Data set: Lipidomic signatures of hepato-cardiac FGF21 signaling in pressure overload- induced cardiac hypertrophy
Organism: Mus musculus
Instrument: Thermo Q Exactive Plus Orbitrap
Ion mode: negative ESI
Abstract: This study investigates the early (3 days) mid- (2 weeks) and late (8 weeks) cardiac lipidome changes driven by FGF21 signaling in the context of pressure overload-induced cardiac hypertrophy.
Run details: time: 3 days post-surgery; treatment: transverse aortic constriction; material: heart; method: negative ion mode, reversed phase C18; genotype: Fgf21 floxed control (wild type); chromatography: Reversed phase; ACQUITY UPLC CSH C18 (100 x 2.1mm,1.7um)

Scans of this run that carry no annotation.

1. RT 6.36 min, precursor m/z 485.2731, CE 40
vs [>50%]: 115.9193, 116.9271. s [15-50%]: 485.2735. m [4-15%]: 99.9242.

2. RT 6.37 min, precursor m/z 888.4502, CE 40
vs [>50%]: 78.9574, 888.4457, 196.8940. s [15-50%]: 99.9244, 828.4109, 279.2346, 179.8910, 115.9193. m [4-15%]: 870.4448, 141.9595, 542.1968, 152.9950, 329.2471, 140.0100, 114.9476, 355.1147, 92.0167, 138.1175.

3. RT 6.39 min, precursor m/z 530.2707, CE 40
vs [>50%]: 115.9193, 99.9242, 161.8928. s [15-50%]: 116.9273, 160.8918. m [4-15%]: 144.9223, 507.3477, 241.7868, 58.0571, 185.2192.

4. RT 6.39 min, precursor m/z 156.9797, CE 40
vs [>50%]: 113.9248. m [4-15%]: 114.9327.

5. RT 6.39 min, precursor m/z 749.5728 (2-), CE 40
vs [>50%]: 689.5526. s [15-50%]: 168.0419. m [4-15%]: 688.5497, 169.0459, 687.5516.

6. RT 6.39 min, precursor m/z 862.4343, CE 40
vs [>50%]: 115.9194. s [15-50%]: 78.9575, 158.9743, 116.9198, 99.9246. m [4-15%]: 802.3871, 862.4346, 281.2498, 236.1012, 427.3806.

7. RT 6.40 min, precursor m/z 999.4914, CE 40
vs [>50%]: 149.9356, 90.9320, 91.9299, 193.9258. s [15-50%]: 90.9223, 107.9249, 93.9457, 192.9281, 89.9243. m [4-15%]: 109.9405, 146.9217, 198.9096, 99.0381, 551.0803, 182.2369, 71.0889, 151.1073.

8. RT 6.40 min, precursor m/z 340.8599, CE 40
vs [>50%]: 90.9321, 216.9892. s [15-50%]: 89.9242, 236.9970, 181.8657, 300.9904, 118.9229. m [4-15%]: 320.9991, 252.9903, 164.9951, 76.0943, 81.0734, 292.7756, 154.8267.

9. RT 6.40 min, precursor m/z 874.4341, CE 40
vs [>50%]: 327.2320, 78.9574, 814.5468. s [15-50%]: 277.7911, 176.1508.

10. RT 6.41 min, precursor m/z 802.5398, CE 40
vs [>50%]: 327.2344, 78.9574. s [15-50%]: 802.5435, 283.2428. m [4-15%]: 228.1269, 457.2888, 98.9475, 150.0147, 356.0990, 304.1870, 115.0940, 137.1497.

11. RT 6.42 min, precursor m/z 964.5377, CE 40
vs [>50%]: 115.9193. s [15-50%]: 158.9745.

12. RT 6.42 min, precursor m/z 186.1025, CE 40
vs [>50%]: 186.1024. s [15-50%]: 97.9297, 170.0715. m [4-15%]: 113.9248, 158.8920, 166.9916, 114.9328, 142.8970, 116.9941, 80.9461.

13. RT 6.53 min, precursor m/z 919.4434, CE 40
vs [>50%]: 78.9574. s [15-50%]: 563.2067, 112.9841. m [4-15%]: 461.2864, 68.9942, 827.4412, 187.8920, 196.0368, 460.2824, 140.0107, 252.9562, 519.2147, 139.9074, 230.2919, 260.8353, 506.8852, 270.9649, 214.9397.

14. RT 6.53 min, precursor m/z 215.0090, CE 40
vs [>50%]: 215.0100. s [15-50%]: 144.0079. m [4-15%]: 166.9919, 194.9867, 195.0061, 116.9942, 128.9944. w [<4%]: 147.0041, 175.0013, 171.0183, 171.1007, 153.1266, 130.9929, 65.0823, 93.1051.

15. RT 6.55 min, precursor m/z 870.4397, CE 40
vs [>50%]: 78.9575, 196.8944. s [15-50%]: 526.2025, 179.8913, 99.9242, 870.4424. m [4-15%]: 115.9192, 106.0089.

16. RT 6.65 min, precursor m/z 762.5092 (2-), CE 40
vs [>50%]: 762.5102. s [15-50%]: 327.2330, 255.2333, 303.2319, 279.2333. m [4-15%]: 140.0105, 702.5096, 301.2183, 283.2427, 239.2014, 281.2481, 917.2226, 452.2767, 329.2480, 503.4606, 409.0465, 807.0926, 251.9876.

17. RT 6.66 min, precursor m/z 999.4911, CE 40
vs [>50%]: 149.9357, 91.9299, 90.9320, 193.9258. s [15-50%]: 90.9222, 107.9248, 89.9240, 109.9406, 93.9456. m [4-15%]: 192.9277, 147.9198, 146.9224, 230.0942, 654.9227, 379.2621, 489.8942, 254.1574, 121.1629.

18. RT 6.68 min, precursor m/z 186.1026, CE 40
vs [>50%]: 186.1028. s [15-50%]: 170.0715. m [4-15%]: 116.9942, 145.0758, 166.9916, 92.9945, 158.8916. w [<4%]: 99.9239, 70.0645, 92.1116, 97.9303.

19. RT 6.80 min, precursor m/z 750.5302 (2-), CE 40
vs [>50%]: 690.5093, 227.2015, 255.2327. s [15-50%]: 303.2324. m [4-15%]: 267.2333, 570.8241, 265.0410, 301.2124, 1211.9058, 1192.6956, 443.5406, 206.8764, 175.3831, 495.8386, 139.2675, 383.6068, 733.3292, 741.2431.

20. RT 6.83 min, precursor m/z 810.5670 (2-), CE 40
vs [>50%]: 750.5452. s [15-50%]: 279.2325, 301.2170. m [4-15%]: 466.3345.

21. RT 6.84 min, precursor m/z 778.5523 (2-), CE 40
vs [>50%]: 718.5320. s [15-50%]: 255.2331, 253.2176, 256.2366, 254.2216. m [4-15%]: 281.2489, 282.2519, 257.2401, 778.5445, 717.5338, 227.2015, 228.2050.

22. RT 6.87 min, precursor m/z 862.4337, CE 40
vs [>50%]: 78.9575. s [15-50%]: 196.8949, 255.2324, 862.4318, 99.9244, 179.8915, 115.9195, 518.1992, 802.3965. m [4-15%]: 152.9948, 844.4319, 180.8987, 141.9592, 858.4025, 204.9243, 114.9482, 196.0371, 503.4015.

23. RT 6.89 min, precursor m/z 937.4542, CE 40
vs [>50%]: 78.9574. s [15-50%]: 581.2170. m [4-15%]: 187.8913, 152.9948, 139.9066, 227.9239, 111.1349, 677.4712, 544.3014, 445.8864, 320.9032, 192.0177, 627.1972, 882.2850, 203.1826, 131.8558.

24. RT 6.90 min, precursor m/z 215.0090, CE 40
vs [>50%]: 215.0099. m [4-15%]: 144.0078, 194.9870, 166.9914, 116.9944, 195.0054. w [<4%]: 171.1016, 128.9945, 175.0003, 125.0957, 130.9937, 120.9889, 128.0762, 80.9470, 111.0035, 57.0602.

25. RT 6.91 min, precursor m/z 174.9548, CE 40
vs [>50%]: 146.9600, 118.9649. m [4-15%]: 154.9916, 174.9550.

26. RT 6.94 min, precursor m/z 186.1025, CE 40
vs [>50%]: 186.1027. s [15-50%]: 170.0714. m [4-15%]: 99.9240, 116.9941. w [<4%]: 158.8922, 166.9913, 145.0758, 84.0307.

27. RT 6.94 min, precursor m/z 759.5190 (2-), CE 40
vs [>50%]: 759.5203, 279.2325. s [15-50%]: 269.2487. m [4-15%]: 152.9949, 293.2468. w [<4%]: 255.2323, 162.1523.

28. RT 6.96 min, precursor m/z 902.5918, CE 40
vs [>50%]: 327.2331, 842.5762, 307.2630. s [15-50%]: 78.9578, 532.3454, 830.4824, 265.3085, 500.7960, 851.3987, 259.1754, 190.2358, 389.4340. m [4-15%]: 374.0248, 574.1571.

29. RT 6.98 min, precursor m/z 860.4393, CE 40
vs [>50%]: 78.9574. s [15-50%]: 194.9001, 97.9299, 860.4434, 177.8966, 255.2339, 152.9945, 773.5092, 516.2066. m [4-15%]: 842.4330, 113.9248, 800.3987, 96.9587, 445.2756, 571.7310, 792.6738, 461.1878, 424.8966.

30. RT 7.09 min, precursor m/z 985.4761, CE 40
vs [>50%]: 985.4758, 78.9574, 98.9475. s [15-50%]: 196.8947, 967.4717, 116.9270, 179.8911, 115.9192, 180.8988, 99.9244, 283.2637. m [4-15%]: 806.4279, 463.1595, 152.9949, 194.8783, 335.9446, 919.5560, 949.4608.

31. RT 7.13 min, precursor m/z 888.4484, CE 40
vs [>50%]: 78.9575. s [15-50%]: 196.8943, 152.9947, 241.0122, 284.2679, 281.2482, 283.2633. m [4-15%]: 99.9245, 96.9681, 544.2155, 179.8914, 828.3975, 115.9191, 870.4459, 285.2719, 304.2370, 243.0169, 80.9618.

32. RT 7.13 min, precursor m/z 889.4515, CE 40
vs [>50%]: 78.9574. s [15-50%]: 196.8938, 889.4446, 99.9241, 829.4028, 281.2498, 871.4459. m [4-15%]: 179.8914, 115.9194, 152.9946, 96.9683, 197.8945, 141.9588, 282.2529, 545.2165, 544.2177, 284.2658, 114.9477.

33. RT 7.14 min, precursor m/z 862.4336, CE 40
vs [>50%]: 78.9574. s [15-50%]: 196.8938, 99.9241, 255.2328, 518.1995, 179.8914, 802.3907, 844.4242. m [4-15%]: 152.9949, 282.2513, 141.9587, 114.9477, 115.9198, 391.2276, 196.0359, 536.2048, 302.2729, 281.2487.

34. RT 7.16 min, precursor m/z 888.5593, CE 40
vs [>50%]: 78.9574. s [15-50%]: 196.8941, 281.2487, 99.9242, 179.8911. m [4-15%]: 544.2135, 152.9947, 828.4086, 115.9192, 870.4405, 96.9682, 284.2682, 180.8990, 141.9590, 283.2653, 114.9475, 241.0113, 196.0370.

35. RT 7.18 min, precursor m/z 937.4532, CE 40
vs [>50%]: 78.9575. s [15-50%]: 581.2188, 537.2292, 281.2489, 845.4495. m [4-15%]: 553.2194, 196.0368, 627.1975, 140.0105, 282.2525, 479.2985, 270.9677, 478.2923, 187.8926, 594.6440, 384.7418, 469.0755, 119.9838.

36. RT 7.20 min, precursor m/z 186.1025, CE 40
vs [>50%]: 186.1028. s [15-50%]: 170.0710. m [4-15%]: 145.0756, 70.0649.

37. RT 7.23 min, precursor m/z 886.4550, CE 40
vs [>50%]: 78.9574. s [15-50%]: 241.0120, 283.2641, 284.2675, 152.9948, 96.9681. m [4-15%]: 303.2329, 304.2352, 223.0011, 582.3123, 194.8995, 419.2585, 420.2618, 97.9300, 281.2496.

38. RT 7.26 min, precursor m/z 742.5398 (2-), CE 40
vs [>50%]: 279.2325, 255.2330, 742.5408. m [4-15%]: 480.3094.

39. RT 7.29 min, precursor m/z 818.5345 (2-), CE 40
vs [>50%]: 818.5372. s [15-50%]: 327.2336, 283.2661. m [4-15%]: 281.2481, 329.2515. w [<4%]: 508.3058, 198.0703, 843.4131, 531.4136, 222.1777, 175.6732, 152.9944, 134.5233.

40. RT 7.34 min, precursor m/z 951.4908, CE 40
vs [>50%]: 149.9356, 91.9299, 90.9320, 193.9261. s [15-50%]: 90.9222, 107.9249, 89.9241, 93.9456, 192.9286, 109.9403. m [4-15%]: 349.2628, 601.6490, 694.9641, 264.8430, 183.9847, 275.1281.

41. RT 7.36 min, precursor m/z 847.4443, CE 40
vs [>50%]: 847.4434, 78.9575. s [15-50%]: 115.9194, 179.8914, 196.8943, 98.9478, 116.9271, 255.2327. m [4-15%]: 281.2496, 152.9941, 99.9242, 756.4123, 236.9270, 701.9153, 180.8999, 601.4131, 111.9478.

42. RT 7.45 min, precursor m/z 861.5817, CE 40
vs [>50%]: 78.9575, 283.2646, 279.2327. s [15-50%]: 241.0121, 801.5669, 327.2330, 152.9948, 96.9680, 328.2368. m [4-15%]: 223.0014, 581.3116, 419.2602, 284.2444.

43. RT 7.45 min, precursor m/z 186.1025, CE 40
vs [>50%]: 186.1028. s [15-50%]: 170.0717. m [4-15%]: 145.0757, 116.9941, 158.8918. w [<4%]: 166.9920, 99.9240, 97.9301, 142.8975, 92.9945.

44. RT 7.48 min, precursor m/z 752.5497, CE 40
vs [>50%]: 281.2483, 752.5511, 255.2335. s [15-50%]: 78.9573. m [4-15%]: 158.0267, 152.9937, 197.9092.

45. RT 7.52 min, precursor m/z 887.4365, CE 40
vs [>50%]: 78.9574. s [15-50%]: 555.2041, 795.4288, 511.2095, 196.0374. m [4-15%]: 255.2327, 527.2042, 603.1995, 288.9759, 148.1075, 79.0133, 440.9244, 719.1816, 612.7864, 617.1873, 636.9929, 75.0707, 177.2002.

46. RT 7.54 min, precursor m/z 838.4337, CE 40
vs [>50%]: 78.9574, 838.4338. s [15-50%]: 196.8945, 255.2334, 99.9243, 518.1964, 179.8911, 284.2697, 778.3909, 820.4305, 152.9941, 751.5248, 283.2654. m [4-15%]: 611.4873, 93.9623, 316.8147, 71.0621.

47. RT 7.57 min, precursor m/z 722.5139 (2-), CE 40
vs [>50%]: 279.2326, 722.5132. m [4-15%]: 277.2182, 460.2879, 1278.2131, 236.3918, 675.6083, 698.1426.

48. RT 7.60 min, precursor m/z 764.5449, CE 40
vs [>50%]: 329.2490, 255.2331. s [15-50%]: 241.2174, 78.9575, 303.2326, 704.5250. m [4-15%]: 281.2485, 452.2776, 140.0106.

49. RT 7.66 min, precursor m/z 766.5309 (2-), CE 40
vs [>50%]: 766.5317. s [15-50%]: 255.2329, 330.2520, 256.2366, 304.2361, 329.2493. m [4-15%]: 331.2559, 303.2321, 706.5320, 282.2514, 281.2486, 305.2388, 140.0105, 257.2392, 241.2171, 242.2209, 196.0371. w [<4%]: 283.2543.

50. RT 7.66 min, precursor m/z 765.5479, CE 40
vs [>50%]: 255.2331, 329.2487, 330.2526, 303.2328, 78.9575, 304.2363, 256.2365. s [15-50%]: 281.2483, 282.2521, 241.2177, 140.0106, 705.5283. m [4-15%]: 242.2210, 196.0370, 453.2821, 479.2976, 121.9995, 452.2762.

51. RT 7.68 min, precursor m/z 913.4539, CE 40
vs [>50%]: 78.9574. s [15-50%]: 581.2167, 555.2011, 821.4425. m [4-15%]: 196.0370, 527.2081, 270.9647, 537.2269, 511.2115, 194.0212, 140.0099, 281.2492, 365.0461, 170.8889, 902.8027, 335.0874, 233.0806, 246.7975.

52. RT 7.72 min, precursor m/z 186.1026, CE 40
vs [>50%]: 186.1028. m [4-15%]: 170.0712, 145.0757. w [<4%]: 99.9241, 92.9940, 116.9940, 113.9247, 79.0404, 148.9758, 166.9924.

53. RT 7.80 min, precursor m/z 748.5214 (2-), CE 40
vs [>50%]: 748.5220. s [15-50%]: 281.2478, 282.2515, 328.2363. m [4-15%]: 255.2333, 327.2334, 329.2402, 256.2361, 283.2417, 152.9943. w [<4%]: 438.2878, 437.2843, 196.0369, 284.2455, 140.0099, 688.5386, 436.2821, 163.0154.

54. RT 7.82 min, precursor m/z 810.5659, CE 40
vs [>50%]: 303.2325, 750.5477. s [15-50%]: 78.9574, 283.2647, 723.4998, 152.9948. m [4-15%]: 464.3136, 419.2587, 259.2429, 657.5525, 194.8582, 549.2424, 584.3553, 650.8618, 140.8795, 118.1517.

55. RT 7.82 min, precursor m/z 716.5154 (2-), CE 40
vs [>50%]: 716.5158, 280.2360, 279.2323. s [15-50%]: 281.2394, 256.2363, 255.2328. m [4-15%]: 257.2396, 140.0102. w [<4%]: 453.2793, 1167.5074.

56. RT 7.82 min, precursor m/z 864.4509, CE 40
vs [>50%]: 78.9574. s [15-50%]: 804.5692, 864.4453, 327.2331, 196.8940, 269.2483, 281.2487, 99.9243, 804.4086, 846.4463. m [4-15%]: 179.8917, 114.9473, 283.2426, 303.2337, 152.9952, 690.9258, 789.7986, 328.2342.

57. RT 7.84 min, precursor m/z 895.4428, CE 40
vs [>50%]: 78.9575, 539.2073. s [15-50%]: 511.2082, 803.4293, 495.2172, 493.2033, 187.8915. m [4-15%]: 155.9021, 139.9067, 437.2880, 509.1968, 239.2383, 491.1827, 436.2827, 238.8321, 736.5562, 256.9433, 125.0051.

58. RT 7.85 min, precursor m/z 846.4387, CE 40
vs [>50%]: 78.9574. s [15-50%]: 196.8942, 846.4401, 179.8915, 99.9243, 502.2025, 239.2380, 115.9192, 828.4432. m [4-15%]: 786.3957, 375.2323, 141.9586, 180.8988, 114.9474, 520.2156, 500.1844, 116.9267, 518.1932.

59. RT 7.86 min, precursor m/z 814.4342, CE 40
vs [>50%]: 78.9574, 814.4312. s [15-50%]: 196.8947, 255.2341, 327.2331, 746.5190, 754.3919, 99.9242, 279.2327, 796.4276, 115.9194, 152.9949. m [4-15%]: 351.9745, 566.4860, 767.3502, 90.0750, 171.2221, 89.0546.

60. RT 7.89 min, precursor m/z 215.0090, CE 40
vs [>50%]: 215.0099. m [4-15%]: 144.0080, 194.9866, 166.9916, 128.9946, 116.9943, 195.0055. w [<4%]: 125.0958, 171.0192, 175.0000, 189.9725.

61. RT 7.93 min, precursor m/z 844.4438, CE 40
vs [>50%]: 78.9575, 844.4460. s [15-50%]: 194.8992, 500.2086, 177.8966, 97.9298, 826.4372, 784.4046, 239.2379, 113.9248. m [4-15%]: 96.9585, 375.2321, 178.9035, 112.9539, 192.8850, 393.2368, 492.1760, 548.1160.

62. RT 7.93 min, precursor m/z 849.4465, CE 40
vs [>50%]: 78.9575. s [15-50%]: 196.8939, 327.2338. m [4-15%]: 831.4478, 789.4039, 179.8916, 762.5156, 101.9227, 197.8939, 297.2791, 504.2007, 298.2841, 115.9190, 239.2385, 152.9945, 198.8923, 100.9243, 80.9618.

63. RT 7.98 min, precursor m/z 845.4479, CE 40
vs [>50%]: 78.9575. s [15-50%]: 845.4528, 194.8996, 177.8968, 97.9297, 500.2039. m [4-15%]: 514.0522, 113.9248, 112.9534, 91.9134, 91.9071.

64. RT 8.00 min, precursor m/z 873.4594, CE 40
vs [>50%]: 78.9575, 873.4616. s [15-50%]: 196.8938, 179.8914, 115.9193, 855.4549, 116.9271, 99.9243. m [4-15%]: 283.2626, 180.8998, 697.9485, 528.2385, 311.8609.

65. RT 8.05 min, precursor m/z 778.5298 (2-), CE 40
vs [>50%]: 778.5327. s [15-50%]: 270.2515, 269.2487, 328.2367, 327.2338, 329.2412. m [4-15%]: 271.2549, 284.2469, 283.2417, 140.0098, 467.2970, 468.3014. w [<4%]: 285.2486, 196.0363, 1283.0603, 466.2892, 938.9456, 289.1449.

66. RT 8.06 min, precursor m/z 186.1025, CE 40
vs [>50%]: 186.1028. s [15-50%]: 170.0711. m [4-15%]: 145.0763, 158.8925, 99.9243. w [<4%]: 142.8974, 116.9944, 166.9921, 97.8987.

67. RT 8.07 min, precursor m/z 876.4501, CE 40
vs [>50%]: 78.9574, 876.4556. s [15-50%]: 196.8946, 99.9242, 179.8916, 269.2490, 115.9194, 816.4070, 532.2135. m [4-15%]: 858.4369, 141.9583, 152.9941, 114.9481, 196.0377, 548.2014, 709.9973, 83.9572, 405.2407.

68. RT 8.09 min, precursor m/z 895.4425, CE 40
vs [>50%]: 78.9575, 539.2073. s [15-50%]: 511.2108, 803.4331, 495.2175. m [4-15%]: 493.2004, 155.9017, 187.8921, 139.9066, 170.8893, 437.2852, 239.2383, 214.9400, 491.1868, 436.2827, 765.6857, 527.2065, 188.8999.

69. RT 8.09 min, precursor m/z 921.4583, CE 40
vs [>50%]: 78.9574, 565.2238. s [15-50%]: 537.2283, 829.4551. m [4-15%]: 535.2108, 187.8923, 463.3032, 831.4636, 836.1641, 519.2180, 139.9062, 155.9016, 170.8890, 517.2054, 180.8955, 75.9185, 427.9001, 140.0110.

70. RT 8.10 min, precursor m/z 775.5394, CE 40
vs [>50%]: 775.5405, 328.2363. s [15-50%]: 78.9574, 329.2392, 280.2371, 279.2327, 327.2337, 284.2457, 330.2430. m [4-15%]: 464.3014, 285.2491, 152.9948, 281.2401, 80.9616, 283.2411, 140.0112, 751.2047, 283.2681.

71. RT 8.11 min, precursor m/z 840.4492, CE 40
vs [>50%]: 303.2328, 780.5554, 269.2485. s [15-50%]: 78.9574, 840.4521, 196.8945, 281.2469. m [4-15%]: 494.3232, 279.2341, 152.9947, 780.4122, 99.9242, 327.2331, 141.9589, 115.9197, 179.8916, 59.0122.

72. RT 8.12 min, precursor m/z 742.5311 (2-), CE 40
vs [>50%]: 742.5322, 279.2324, 280.2357. s [15-50%]: 281.2428, 282.2515. m [4-15%]: 283.2549. w [<4%]: 255.2334, 140.0104, 196.0370.

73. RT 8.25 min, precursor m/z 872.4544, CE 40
vs [>50%]: 78.9574. s [15-50%]: 196.8941, 872.4550, 179.8913, 99.9243, 528.2179, 854.4454, 812.4095, 115.9193. m [4-15%]: 141.9590, 180.8992, 401.2467, 265.2542, 114.9478, 116.9268, 546.2288.

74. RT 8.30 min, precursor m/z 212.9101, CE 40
vs [>50%]: 118.9228. s [15-50%]: 212.9107. m [4-15%]: 192.9898, 112.9843, 173.0014, 144.9894, 164.9957, 68.9941.
